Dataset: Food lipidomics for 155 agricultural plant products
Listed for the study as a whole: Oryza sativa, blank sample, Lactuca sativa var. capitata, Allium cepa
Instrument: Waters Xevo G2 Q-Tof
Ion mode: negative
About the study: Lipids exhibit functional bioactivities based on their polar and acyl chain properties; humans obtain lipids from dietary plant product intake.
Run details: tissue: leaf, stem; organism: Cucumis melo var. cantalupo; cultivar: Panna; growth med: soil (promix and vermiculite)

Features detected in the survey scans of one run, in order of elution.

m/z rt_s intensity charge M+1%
324.7162 457 2.4e2 - -
255.8233 458 2.7e2 - -
187.9458 458 2.2e2 - -
180.8418 458 6.3e2 - -
123.0538 458 4.3e2 - -
159.9772 458 3.5e2 - -
195.8148 459 5.6e2 - -
734.4528 459 3.1e2 - -
819.5239 459 2.5e2 - -
243.8956 459 2.2e2 - -
101.9354 459 2.0e2 - -
1445.9382 459 1.9e2 - -
255.8178 459 2.5e2 - -
134.0359 459 2.1e2 - -
1398.9582 459 1.9e2 - -
219.8455 459 4.0e2 - -
692.4465 459 3.4e2 - -
801.5548 459 3.0e2 - -
199.8078 460 3.8e2 - -
322.7148 460 2.5e2 - -
146.9670 460 3.6e2 - -
767.4352 460 1.9e2 - -
221.8424 461 3.7e2 - -
187.9371 461 4.0e2 - -
243.8962 461 2.0e2 - -
937.5242 461 7.4e2 - -
257.8233 461 3.2e2 - -
299.2025 461 6.2e2 - -
951.5214 462 3.3e2 - -
975.8221 462 2.2e2 - -
697.4815 462 2.9e2 - -
696.4666 462 2.9e2 - -
144.8847 462 2.8e2 - -
1115.8745 462 2.5e2 - -
969.7752 462 2.3e2 - -
130.0395 462 2.3e2 - -
939.5316 462 3.5e2 - -
219.8468 462 3.0e2 - -
819.5274 462 2.8e2 - -
952.5252 462 2.1e2 - -
